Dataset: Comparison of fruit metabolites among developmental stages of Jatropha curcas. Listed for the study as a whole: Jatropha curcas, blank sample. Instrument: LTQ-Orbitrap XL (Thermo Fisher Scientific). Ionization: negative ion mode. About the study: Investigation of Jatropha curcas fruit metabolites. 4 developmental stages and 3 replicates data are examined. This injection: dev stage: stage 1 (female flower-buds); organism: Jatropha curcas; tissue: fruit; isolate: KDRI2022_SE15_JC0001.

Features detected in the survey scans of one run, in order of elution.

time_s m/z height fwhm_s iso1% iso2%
357 195.051 1.0e7 5 - -
357 209.030 9.9e6 20 6 2
359 282.083 3.2e6 10 7 -
359 179.056 3.0e6 5 - -
359 228.064 2.1e6 8 6 30
359 354.109 1.4e6 7 - -
360 285.046 1.9e6 10 8 -
362 146.046 3.1e6 11 4 -
362 326.109 1.8e6 11 8 -
364 195.051 3.2e7 11 0 1
364 375.114 5.3e6 13 12 2
364 196.054 2.1e6 13 19 -
367 269.051 3.7e7 18 9 2
367 505.140 5.0e6 8 15 3
367 451.122 3.4e6 6 14 29
367 161.045 1.7e6 8 - -
367 513.122 1.3e6 8 15 -
368 461.150 3.7e6 10 14 2
368 239.077 1.7e6 10 7 -
368 653.214 1.3e6 8 26 4
370 225.061 4.0e7 21 8 2
370 277.033 2.8e6 18 6 -
372 179.056 1.9e7 13 6 1
372 237.061 9.3e6 13 9 2
372 417.125 8.8e6 11 14 2
372 313.089 2.2e6 8 8 -
372 528.165 2.0e6 11 24 3
372 591.200 1.8e6 8 22 -
372 133.026 1.3e6 8 - -
373 165.040 3.0e7 10 5 1
373 345.104 1.6e7 8 12 2
373 382.135 1.2e7 8 14 1
373 355.110 1.1e7 8 10 1
373 202.072 9.5e6 10 7 -
373 207.051 2.5e6 33 5 -
373 544.188 2.0e6 17 18 5
375 378.126 4.9e6 8 11 -
375 517.163 4.1e6 17 14 -
375 132.042 2.3e6 10 2 -
375 413.116 1.9e6 8 11 -
375 331.088 1.5e6 8 9 -
377 175.047 1.1e7 8 4 -
377 223.046 1.1e7 12 7 1
377 351.102 8.5e6 10 8 1
377 489.168 1.5e6 8 10 -
377 527.156 1.4e6 7 - -
380 1013.246 2.0e6 10 41 14
380 459.135 1.3e6 8 14 -
382 315.093 4.8e6 8 8 2
382 311.084 1.4e6 8 - -
382 225.025 1.2e6 8 - -
383 135.030 1.5e7 9 4 1
383 389.129 3.0e6 9 10 -
383 271.067 2.0e6 8 8 -
383 343.088 1.5e6 9 9 -
385 299.098 4.5e6 10 10 2
385 859.278 1.7e6 7 32 -
387 477.145 1.3e7 9 16 3
387 609.187 9.3e6 10 21 3
387 267.072 3.6e6 12 9 -
387 819.261 1.3e6 7 30 -
389 387.114 2.8e7 12 14 2
389 729.229 2.0e7 9 25 6
389 431.104 9.0e6 14 15 2
389 377.085 3.2e6 14 11 28
389 719.201 3.1e6 10 24 24
389 683.224 3.0e6 9 25 6
389 951.303 2.2e6 9 37 12
389 773.219 1.8e6 10 26 8
390 341.108 5.3e6 12 11 2
390 690.218 1.5e6 12 29 -
392 191.020 2.3e6 7 6 -
392 533.135 1.3e6 8 22 -
394 933.293 1.6e6 7 36 8
395 533.171 1.5e7 11 20 3
395 591.177 3.2e6 8 20 4
395 359.119 2.7e6 6 10 -
395 403.109 1.3e6 6 - -
397 281.051 3.8e6 16 - -
397 426.021 2.8e6 11 9 -
398 505.176 1.8e7 9 19 3
400 191.056 1.0e8 8 8 1
400 695.224 2.9e6 9 25 7
401 383.119 1.2e8 9 16 2
403 191.056 9.0e7 11 9 1
403 297.082 4.2e6 9 9 -
404 371.119 1.9e7 9 14 1
404 105.019 4.2e6 8 2 -
406 179.056 3.3e7 11 6 1
406 520.166 4.1e6 8 26 -
406 316.103 1.7e6 8 11 -
406 508.166 1.6e6 6 17 -
407 328.103 6.6e6 9 12 1
409 182.046 2.7e6 8 7 -
411 415.109 1.1e7 11 15 2
411 225.061 9.8e6 175 - -
411 251.041 4.2e6 17 7 2
411 205.035 3.6e6 20 6 1
411 269.051 2.5e6 13 7 -
411 403.109 1.4e6 10 11 -
411 329.072 1.4e6 9 10 -
412 675.161 6.0e6 14 22 5
412 223.046 4.5e6 11 6 1
412 149.045 3.2e6 5 - -
412 173.009 2.7e6 17 6 -
412 742.067 2.1e6 10 19 4
412 219.014 1.4e6 27 6 -
412 313.041 1.2e6 10 9 -
414 173.093 4.9e6 5 7 -
414 397.146 2.8e6 8 14 -
414 236.023 1.5e6 10 - -
415 401.129 4.3e6 8 13 3
415 433.119 4.3e6 6 12 -
415 383.167 1.8e6 6 - -
417 209.066 3.6e7 8 7 1
417 419.140 1.0e7 6 14 -
417 389.129 3.4e6 8 12 -
419 401.093 5.5e6 11 11 2
419 359.119 4.8e6 6 12 1
419 373.098 2.2e6 11 12 -
419 927.282 1.8e6 13 39 10
419 341.108 1.5e6 16 13 -
420 149.045 3.3e7 10 6 1
420 299.098 4.9e6 8 9 -
420 329.109 3.0e6 6 9 -
422 341.072 1.7e7 6 12 2
422 371.083 6.1e6 6 11 -
422 1059.324 2.2e6 16 40 -
422 144.030 2.1e6 5 - -
423 336.057 1.3e7 7 - -
423 237.025 2.6e6 7 7 -
423 383.083 2.4e6 10 13 -
423 281.015 1.6e6 6 - -
423 882.272 1.4e6 7 - -
423 540.128 1.3e6 5 22 -
425 325.041 6.0e6 7 10 -
425 337.077 4.4e6 8 10 -
425 529.104 3.3e6 5 16 -
425 115.004 2.2e6 7 15 -
425 473.150 1.5e6 7 - -
425 783.240 1.3e6 7 27 -
427 471.098 5.5e6 8 13 2
428 191.019 5.0e6 10 5 -
430 133.014 9.5e7 8 4 1
432 115.004 7.5e6 17 4 1
432 267.035 6.1e6 15 7 1
433 133.014 8.2e7 7 5 1
435 611.143 6.4e6 15 18 7
438 133.014 6.0e7 7 - -
447 145.014 4.1e6 12 4 1
447 207.051 1.9e6 144 - -
447 101.024 1.3e6 24 3 -
465 133.014 3.3e7 15 - -
467 304.991 2.4e6 51 8 -
483 179.056 3.3e6 35 - -
484 133.014 1.7e7 12 - -
502 203.019 6.5e6 27 6 1
507 348.101 4.4e6 46 15 -
507 145.014 1.4e6 32 4 -
511 133.050 3.2e6 7 - -
518 133.050 5.0e6 10 4 -
523 111.009 2.6e6 7 - -
532 421.001 2.1e6 35 12 -
535 111.009 6.6e6 20 4 1
537 191.019 7.8e7 24 0 1
537 383.046 9.4e6 20 11 2
537 192.023 4.9e6 24 21 1
537 129.019 1.4e6 25 4 -
569 348.101 4.3e6 28 15 4
574 337.077 1.3e6 9 - -
576 134.047 4.4e6 7 - -
576 662.100 1.4e6 5 - -
578 854.127 2.0e6 7 29 -
579 111.009 5.1e6 5 6 1
579 395.046 1.6e6 7 12 -
579 203.019 1.5e6 7 7 -
583 191.019 8.9e7 12 0 1
583 383.046 1.1e7 12 11 2
583 192.023 5.8e6 12 2 1
583 129.019 1.9e6 12 4 -
584 111.009 7.5e6 8 4 1
614 133.050 2.9e6 16 4 -
616 179.056 2.5e6 30 - -
628 348.101 5.7e6 146 15 -
630 128.035 1.3e6 14 4 -
637 611.142 9.0e6 14 17 8
651 160.956 1.7e6 125 - -
652 218.962 5.9e6 174 - -
652 179.056 2.6e6 135 - -
654 220.959 3.7e6 177 - -
698 289.067 1.6e7 10 11 2
698 243.062 9.7e6 10 10 1
698 592.170 6.2e6 10 25 3
698 279.038 2.7e6 10 9 27
698 463.030 2.2e6 10 17 68
702 361.088 2.8e6 10 11 -
703 117.019 9.3e6 14 - -
703 147.030 2.6e6 21 4 -
709 182.993 1.9e6 5 - -
711 117.019 1.5e7 9 4 1
